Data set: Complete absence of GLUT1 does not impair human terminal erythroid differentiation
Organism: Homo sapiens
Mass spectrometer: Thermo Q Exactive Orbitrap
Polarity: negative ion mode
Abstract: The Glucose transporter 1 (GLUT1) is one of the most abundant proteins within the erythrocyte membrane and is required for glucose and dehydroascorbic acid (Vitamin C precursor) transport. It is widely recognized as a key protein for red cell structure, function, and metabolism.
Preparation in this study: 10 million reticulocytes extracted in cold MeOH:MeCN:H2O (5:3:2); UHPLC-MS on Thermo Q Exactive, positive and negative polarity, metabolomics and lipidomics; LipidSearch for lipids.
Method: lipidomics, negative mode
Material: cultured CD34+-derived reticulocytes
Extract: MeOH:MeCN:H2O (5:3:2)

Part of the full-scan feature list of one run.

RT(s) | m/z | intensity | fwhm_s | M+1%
160 | 225.025 | 9.3e4 | 4 | -
160 | 240.058 | 5.4e4 | 2 | -
160 | 131.034 | 3.5e4 | 2 | -
160 | 353.306 | 3.4e4 | 7 | -
160 | 820.534 | 2.0e4 | 2 | -
160 | 860.528 | 8.3e4 | 8 | 48
160 | 652.420 | 7.8e4 | 3 | -
160 | 629.442 | 4.9e4 | 2 | -
160 | 241.056 | 4.7e4 | 5 | -
160 | 435.233 | 3.3e4 | 2 | -
160 | 224.031 | 2.9e4 | 2 | -
160 | 506.421 | 2.5e4 | 2 | -
160 | 314.078 | 2.4e4 | 4 | -
161 | 429.107 | 1.1e5 | 2 | -
161 | 499.364 | 8.5e4 | 3 | -
161 | 804.502 | 3.1e4 | 9 | -
161 | 375.181 | 3.1e4 | 50 | -
161 | 664.420 | 3.0e4 | 5 | -
161 | 875.145 | 2.5e4 | 4 | -
161 | 340.210 | 1.8e5 | 2 | -
161 | 353.210 | 1.5e5 | 2 | -
161 | 606.378 | 1.2e5 | 3 | 40
161 | 432.192 | 1.1e5 | 3 | -
161 | 431.195 | 1.1e5 | 3 | -
161 | 323.221 | 1.0e5 | 2 | -
161 | 515.374 | 1.0e5 | 2 | -
161 | 200.858 | 9.1e4 | 19 | -
161 | 669.459 | 8.7e4 | 3 | -
161 | 722.462 | 8.5e4 | 8 | 57
161 | 419.239 | 7.4e4 | 2 | -
161 | 548.335 | 6.1e4 | 3 | -
161 | 413.222 | 5.7e4 | 2 | -
161 | 620.357 | 4.0e4 | 2 | -
161 | 173.881 | 3.9e4 | 9 | -
161 | 492.346 | 3.5e4 | 3 | -
161 | 155.070 | 3.4e4 | 55 | -
161 | 828.503 | 3.4e4 | 11 | -
161 | 225.926 | 3.2e4 | 4 | -
161 | 201.858 | 3.0e4 | 3 | -
161 | 297.153 | 2.9e4 | 8 | -
161 | 176.082 | 2.5e4 | 8 | -
161 | 422.936 | 2.5e4 | 5 | -
161 | 187.133 | 2.5e4 | 9 | -
161 | 194.905 | 2.4e4 | 6 | -
161 | 163.060 | 2.3e4 | 6 | -
161 | 227.129 | 2.3e4 | 37 | -
161 | 243.160 | 2.3e4 | 26 | -
161 | 879.579 | 2.3e4 | 9 | -
162 | 217.878 | 1.7e5 | 19 | -
162 | 494.360 | 1.4e5 | 3 | -
162 | 856.498 | 1.3e5 | 3 | 47
162 | 666.435 | 1.3e5 | 3 | 39
162 | 491.320 | 1.2e5 | 2 | -
162 | 247.892 | 8.0e4 | 25 | -
162 | 532.340 | 7.0e4 | 4 | -
162 | 397.244 | 4.9e4 | 2 | -
162 | 910.602 | 4.7e4 | 10 | -
162 | 599.432 | 4.5e4 | 3 | -
162 | 935.551 | 4.4e4 | 7 | -
162 | 922.603 | 3.4e4 | 9 | -
162 | 522.356 | 3.0e4 | 4 | -
162 | 630.378 | 2.6e4 | 3 | -
162 | 241.144 | 2.6e4 | 6 | -
162 | 165.836 | 1.9e4 | 6 | -
163 | 775.561 | 9.9e4 | 4 | 46
163 | 773.545 | 7.9e4 | 4 | 39
163 | 493.354 | 7.4e4 | 2 | -
163 | 952.610 | 4.4e4 | 6 | -
163 | 933.536 | 3.9e4 | 12 | -
163 | 594.123 | 2.5e4 | 5 | -
163 | 197.129 | 2.3e4 | 6 | -
163 | 221.081 | 2.2e4 | 6 | -
163 | 622.409 | 1.5e5 | 3 | 42
163 | 761.545 | 8.7e4 | 3 | 52
163 | 620.393 | 8.3e4 | 4 | -
163 | 258.900 | 3.4e4 | 18 | -
164 | 750.493 | 1.4e5 | 3 | 45
164 | 923.506 | 1.2e5 | 5 | 58
164 | 415.307 | 9.8e4 | 3 | -
164 | 299.026 | 8.1e4 | 5 | -
164 | 709.432 | 7.1e4 | 2 | -
164 | 564.368 | 6.7e4 | 4 | -
164 | 277.126 | 6.4e4 | 2 | -
164 | 912.494 | 5.2e4 | 2 | -
164 | 706.882 | 3.2e4 | 2 | -
164 | 833.574 | 2.2e4 | 3 | -
164 | 890.576 | 1.7e5 | 13 | 53
164 | 505.336 | 1.6e5 | 2 | 36
164 | 495.369 | 1.4e5 | 5 | 36
164 | 496.973 | 9.3e4 | 9 | -
164 | 605.406 | 8.8e4 | 2 | 44
164 | 461.250 | 7.9e4 | 5 | -
164 | 435.348 | 5.8e4 | 3 | -
164 | 436.952 | 5.8e4 | 10 | -
164 | 978.628 | 5.2e4 | 6 | 68
164 | 417.338 | 4.7e4 | 4 | -
164 | 366.227 | 3.8e4 | 2 | -
164 | 864.598 | 3.0e4 | 2 | -
164 | 578.382 | 2.5e4 | 4 | -
164 | 198.113 | 2.2e4 | 6 | -
164 | 482.957 | 2.0e4 | 4 | -
165 | 498.970 | 8.5e4 | 11 | -
165 | 950.597 | 8.4e4 | 8 | 63
165 | 431.316 | 8.3e4 | 4 | 29
165 | 205.636 | 6.5e4 | 3 | -
165 | 624.425 | 6.4e4 | 2 | -
165 | 515.374 | 6.3e4 | 4 | -
165 | 886.545 | 5.0e4 | 7 | 72
165 | 145.049 | 4.5e4 | 3 | -
165 | 656.394 | 3.9e4 | 4 | -
165 | 611.545 | 3.2e4 | 2 | -
165 | 172.097 | 2.4e4 | 13 | -
165 | 971.506 | 9.5e4 | 3 | 50
165 | 485.250 | 7.8e4 | 2 | -
165 | 834.551 | 6.1e4 | 11 | 59
165 | 500.967 | 5.3e4 | 10 | -
165 | 494.976 | 4.8e4 | 10 | -
165 | 461.015 | 4.6e4 | 8 | -
165 | 818.519 | 3.6e4 | 5 | -
165 | 404.988 | 2.9e4 | 6 | -
165 | 467.006 | 2.4e4 | 7 | -
165 | 880.592 | 1.6e5 | 3 | -
165 | 774.444 | 1.5e5 | 2 | 48
165 | 947.506 | 1.4e5 | 3 | 46
165 | 473.249 | 9.8e4 | 3 | 47
165 | 932.587 | 8.8e4 | 10 | 54
165 | 282.245 | 8.5e4 | 3 | -
165 | 433.332 | 7.5e4 | 2 | -
165 | 764.509 | 7.2e4 | 2 | -
165 | 634.409 | 7.1e4 | 3 | -
165 | 893.541 | 7.0e4 | 4 | -
165 | 938.625 | 6.7e4 | 6 | -
165 | 465.009 | 6.3e4 | 10 | -
165 | 530.934 | 5.3e4 | 13 | -
165 | 849.516 | 4.5e4 | 2 | -
165 | 885.491 | 4.1e4 | 2 | -
165 | 788.508 | 3.9e4 | 14 | 56
165 | 770.397 | 3.7e4 | 2 | -
165 | 762.494 | 3.1e4 | 9 | -
165 | 255.135 | 1.8e4 | 3 | -
166 | 652.247 | 1.7e5 | 4 | 43
166 | 571.241 | 1.7e5 | 4 | -
166 | 637.411 | 1.7e5 | 2 | 42
166 | 416.313 | 1.2e5 | 2 | -
166 | 353.317 | 8.0e4 | 2 | -
166 | 463.012 | 7.8e4 | 10 | -
166 | 897.580 | 7.7e4 | 2 | -
166 | 438.949 | 5.7e4 | 10 | -
166 | 976.612 | 5.6e4 | 3 | 63
166 | 532.931 | 5.1e4 | 15 | -
166 | 960.618 | 5.1e4 | 10 | 55
166 | 930.571 | 4.8e4 | 13 | -
166 | 673.284 | 3.7e4 | 6 | -
166 | 465.358 | 3.6e4 | 3 | -
166 | 534.928 | 3.5e4 | 10 | -
166 | 625.228 | 3.4e4 | 2 | -
166 | 648.425 | 2.9e4 | 2 | -
166 | 367.322 | 2.6e4 | 7 | -
166 | 702.471 | 2.6e4 | 4 | -
166 | 912.511 | 2.5e4 | 2 | -
166 | 241.108 | 2.1e4 | 5 | -
167 | 818.555 | 1.6e5 | 5 | 44
167 | 243.124 | 1.3e5 | 3 | -
167 | 399.097 | 9.7e4 | 3 | -
167 | 820.569 | 6.6e4 | 3 | -
167 | 613.448 | 5.5e4 | 2 | -
167 | 413.307 | 4.9e4 | 2 | -
167 | 870.551 | 4.2e4 | 12 | 68
167 | 453.395 | 3.9e4 | 4 | -
167 | 474.907 | 3.3e4 | 8 | -
167 | 403.307 | 3.2e4 | 3 | -
167 | 440.946 | 3.1e4 | 10 | -
167 | 593.403 | 2.8e4 | 2 | -
167 | 904.593 | 2.7e4 | 8 | -
167 | 212.104 | 2.0e4 | 5 | -
167 | 902.575 | 1.9e4 | 4 | -
167 | 824.509 | 1.1e5 | 3 | 57
167 | 427.354 | 9.4e4 | 2 | -
167 | 636.425 | 4.5e4 | 7 | -
167 | 470.913 | 4.2e4 | 11 | -
167 | 912.562 | 1.9e4 | 3 | -
167 | 143.990 | 1.9e4 | 3 | -
168 | 558.365 | 9.2e4 | 2 | -
168 | 572.242 | 7.1e4 | 4 | -
168 | 154.086 | 6.5e4 | 191 | -
168 | 319.264 | 6.3e4 | 2 | -
168 | 472.910 | 5.0e4 | 11 | -
168 | 749.234 | 4.5e4 | 4 | -
168 | 355.322 | 3.4e4 | 4 | -
168 | 774.493 | 3.4e4 | 5 | -
168 | 720.310 | 3.2e4 | 2 | -
168 | 451.343 | 2.8e4 | 2 | -
168 | 478.331 | 2.5e4 | 3 | -
168 | 528.937 | 2.0e4 | 4 | -
168 | 423.384 | 1.0e5 | 4 | 30
168 | 704.451 | 8.6e4 | 2 | 44
168 | 351.252 | 7.9e4 | 4 | -
168 | 832.534 | 7.3e4 | 9 | -
168 | 962.635 | 4.1e4 | 13 | -
168 | 802.488 | 3.8e4 | 11 | -
168 | 831.523 | 2.8e4 | 8 | -
168 | 776.508 | 2.4e4 | 2 | -
168 | 728.487 | 2.4e4 | 2 | -
168 | 197.118 | 2.0e4 | 3 | -
169 | 474.257 | 1.3e5 | 6 | 45
169 | 461.116 | 8.7e4 | 2 | -
169 | 973.522 | 8.5e4 | 4 | 58
169 | 486.257 | 7.8e4 | 4 | 54
169 | 860.566 | 7.4e4 | 10 | 62
169 | 617.257 | 6.2e4 | 2 | -
169 | 386.328 | 6.2e4 | 2 | -
169 | 693.208 | 3.8e4 | 2 | -
169 | 792.538 | 3.7e4 | 2 | -
169 | 678.436 | 3.6e4 | 5 | -
169 | 514.983 | 2.2e4 | 5 | -
169 | 437.400 | 2.1e4 | 2 | -
169 | 127.086 | 2.1e4 | 4 | -
169 | 479.024 | 2.0e4 | 4 | -
169 | 163.060 | 2.0e4 | 5 | -
169 | 816.503 | 2.0e4 | 2 | -
169 | 415.322 | 1.7e5 | 3 | 37
169 | 493.336 | 1.7e5 | 2 | 38
169 | 242.176 | 1.6e5 | 3 | -
169 | 949.522 | 1.6e5 | 6 | 49
169 | 666.436 | 1.4e5 | 4 | 30
169 | 1480.847 | 9.8e4 | 2 | 90
169 | 851.538 | 5.0e4 | 6 | -
169 | 716.488 | 4.1e4 | 5 | -
169 | 931.574 | 3.0e4 | 6 | -
169 | 675.187 | 1.9e4 | 7 | -
169 | 475.343 | 9.4e4 | 3 | -
169 | 462.759 | 5.0e4 | 5 | -
169 | 341.306 | 4.0e4 | 3 | -
169 | 419.353 | 3.5e4 | 3 | -
169 | 159.065 | 3.1e4 | 2 | -
169 | 775.531 | 2.1e4 | 2 | -
170 | 842.519 | 1.5e5 | 5 | 45
170 | 747.391 | 1.1e5 | 3 | 50
170 | 830.519 | 6.7e4 | 8 | -
170 | 559.346 | 6.3e4 | 3 | 39
170 | 672.150 | 5.7e4 | 2 | 56
170 | 921.627 | 5.6e4 | 8 | 66
170 | 840.503 | 3.8e4 | 6 | 59
170 | 763.514 | 3.7e4 | 2 | -
170 | 512.986 | 3.3e4 | 7 | -
170 | 858.551 | 2.9e4 | 16 | -
170 | 546.947 | 2.7e4 | 6 | -
170 | 506.871 | 2.1e4 | 2 | -
170 | 515.374 | 1.1e5 | 2 | -
170 | 461.349 | 8.1e4 | 2 | -
170 | 786.493 | 6.1e4 | 13 | -
170 | 314.078 | 6.0e4 | 2 | -
170 | 427.234 | 5.0e4 | 3 | -
170 | 509.330 | 4.4e4 | 2 | -
170 | 542.370 | 3.9e4 | 3 | -
170 | 731.486 | 3.9e4 | 3 | -
170 | 315.075 | 3.7e4 | 2 | -
170 | 510.988 | 3.4e4 | 11 | -
170 | 299.044 | 2.8e4 | 3 | -
170 | 873.515 | 2.7e4 | 4 | -
170 | 919.558 | 2.4e4 | 5 | -
170 | 917.542 | 2.1e4 | 4 | -
170 | 490.253 | 2.1e4 | 7 | -
170 | 180.923 | 2.1e4 | 6 | -
170 | 220.996 | 1.8e4 | 3 | -
171 | 925.521 | 1.7e5 | 5 | 45
171 | 699.391 | 1.6e5 | 3 | 54
171 | 462.257 | 1.0e5 | 5 | -
171 | 947.506 | 9.7e4 | 3 | 58
171 | 507.351 | 9.1e4 | 3 | -
171 | 775.562 | 7.4e4 | 3 | 43
171 | 1026.580 | 5.5e4 | 3 | -
171 | 431.353 | 4.0e4 | 3 | -
171 | 298.046 | 3.0e4 | 3 | -
171 | 784.477 | 2.7e4 | 2 | -
171 | 445.333 | 1.5e5 | 2 | -
171 | 461.250 | 1.5e5 | 2 | 54
171 | 508.356 | 1.0e5 | 2 | -
171 | 975.536 | 7.1e4 | 4 | -
171 | 746.498 | 6.5e4 | 5 | 35
171 | 627.464 | 5.1e4 | 4 | -
171 | 487.266 | 4.1e4 | 8 | 61
171 | 833.537 | 3.2e4 | 12 | -
171 | 527.395 | 2.9e4 | 3 | -
171 | 240.058 | 2.4e4 | 7 | -
171 | 170.081 | 2.1e4 | 6 | -
172 | 650.441 | 1.0e5 | 4 | 39
172 | 803.594 | 3.6e4 | 4 | -
172 | 849.523 | 3.1e4 | 3 | -
172 | 544.950 | 2.5e4 | 5 | -
172 | 468.289 | 2.2e4 | 5 | -
172 | 407.265 | 7.4e4 | 22 | -
172 | 746.462 | 5.0e4 | 4 | -
172 | 534.356 | 4.9e4 | 6 | -
172 | 369.338 | 3.4e4 | 4 | -
172 | 208.950 | 3.1e4 | 10 | -
172 | 409.311 | 3.1e4 | 3 | -
172 | 257.176 | 2.1e4 | 3 | -
172 | 211.145 | 2.1e4 | 3 | -
173 | 156.980 | 1.1e5 | 34 | -
173 | 470.261 | 1.1e5 | 5 | 35
173 | 1015.617 | 1.0e5 | 2 | 58
173 | 577.230 | 9.4e4 | 3 | 41
173 | 395.244 | 8.6e4 | 4 | -
173 | 313.042 | 5.5e4 | 2 | -
173 | 163.839 | 4.8e4 | 5 | -
173 | 168.002 | 3.2e4 | 19 | -
173 | 220.873 | 2.9e4 | 4 | -
173 | 421.332 | 2.9e4 | 2 | -
173 | 190.859 | 1.6e5 | 7 | -
173 | 216.880 | 1.3e5 | 10 | -
173 | 144.865 | 1.1e5 | 8 | -
173 | 192.856 | 9.9e4 | 7 | -
173 | 1019.520 | 7.5e4 | 3 | -
173 | 218.876 | 7.4e4 | 9 | -
173 | 637.323 | 6.9e4 | 2 | -
173 | 403.306 | 5.4e4 | 2 | -
173 | 943.569 | 5.2e4 | 2 | -
173 | 299.026 | 3.6e4 | 19 | -
173 | 225.926 | 2.7e4 | 6 | -
173 | 453.395 | 2.5e4 | 2 | -
173 | 565.520 | 2.2e4 | 2 | -
173 | 355.286 | 2.1e4 | 4 | -
174 | 814.524 | 1.6e5 | 6 | 44
174 | 171.884 | 1.1e5 | 18 | -
174 | 475.265 | 7.7e4 | 7 | 54
174 | 219.875 | 6.8e4 | 8 | -
174 | 495.369 | 5.9e4 | 3 | -
174 | 393.278 | 5.6e4 | 3 | -
174 | 165.836 | 5.5e4 | 5 | -
174 | 551.468 | 4.0e4 | 3 | -
174 | 415.216 | 3.7e4 | 3 | -
174 | 170.832 | 3.6e4 | 4 | -
174 | 249.892 | 3.1e4 | 5 | -
174 | 245.139 | 2.9e4 | 5 | -
174 | 180.102 | 2.6e4 | 14 | -
174 | 165.066 | 2.4e4 | 13 | -
174 | 381.241 | 1.6e5 | 3 | -
174 | 173.081 | 1.4e5 | 3 | -
174 | 900.598 | 1.3e5 | 15 | 49
174 | 460.224 | 1.2e5 | 3 | -
174 | 209.948 | 1.2e5 | 20 | -
174 | 351.251 | 1.1e5 | 3 | -
174 | 459.226 | 1.1e5 | 3 | -
174 | 447.271 | 8.9e4 | 3 | -
174 | 757.657 | 8.5e4 | 2 | -
174 | 877.549 | 7.8e4 | 5 | 49
174 | 200.132 | 7.6e4 | 2 | -
174 | 341.223 | 7.2e4 | 2 | -
174 | 425.276 | 7.2e4 | 2 | -
174 | 197.906 | 3.9e4 | 9 | -
174 | 286.166 | 3.4e4 | 26 | -
174 | 801.579 | 3.2e4 | 3 | -
174 | 221.081 | 2.8e4 | 6 | -
174 | 171.113 | 2.8e4 | 11 | -
174 | 239.129 | 2.8e4 | 55 | -
174 | 245.103 | 2.5e4 | 5 | -
174 | 239.201 | 2.3e4 | 9 | -
174 | 171.065 | 2.2e4 | 5 | -
175 | 872.566 | 1.8e5 | 7 | 67
175 | 816.540 | 1.7e5 | 8 | 51
175 | 854.555 | 1.4e5 | 8 | 53
175 | 818.555 | 1.4e5 | 9 | 51
175 | 1107.571 | 9.5e4 | 3 | 95
175 | 583.277 | 9.2e4 | 2 | -
175 | 557.421 | 8.7e4 | 2 | -
175 | 454.390 | 7.8e4 | 3 | -
175 | 461.222 | 6.1e4 | 3 | -
175 | 463.345 | 5.9e4 | 2 | -
175 | 800.509 | 5.8e4 | 3 | -
175 | 1100.848 | 5.0e4 | 2 | -
175 | 850.526 | 4.2e4 | 10 | -
175 | 692.451 | 3.4e4 | 5 | -
175 | 212.129 | 3.4e4 | 28 | -
175 | 188.128 | 3.3e4 | 56 | -
175 | 297.153 | 3.3e4 | 5 | -
175 | 489.249 | 3.3e4 | 36 | -
175 | 395.353 | 3.2e4 | 7 | -
175 | 197.129 | 3.1e4 | 17 | -
175 | 926.614 | 2.8e4 | 5 | -
175 | 228.124 | 2.5e4 | 20 | -
175 | 227.107 | 2.4e4 | 18 | -
175 | 257.103 | 2.3e4 | 6 | -
175 | 357.192 | 2.2e4 | 5 | -
175 | 880.571 | 1.3e5 | 7 | 35
175 | 463.379 | 1.3e5 | 4 | -
175 | 812.509 | 9.4e4 | 4 | 54
175 | 806.555 | 8.5e4 | 3 | -
175 | 519.173 | 7.9e4 | 2 | -
175 | 946.638 | 4.7e4 | 10 | -
175 | 983.565 | 3.2e4 | 4 | -
175 | 373.045 | 3.1e4 | 4 | -
175 | 187.133 | 2.7e4 | 11 | -
175 | 159.102 | 2.7e4 | 28 | -
175 | 215.128 | 2.6e4 | 16 | -
176 | 802.524 | 1.7e5 | 3 | 46
176 | 879.567 | 1.5e5 | 6 | -
176 | 529.390 | 1.1e5 | 4 | 39
176 | 467.286 | 7.8e4 | 14 | -
176 | 788.544 | 7.1e4 | 6 | 38
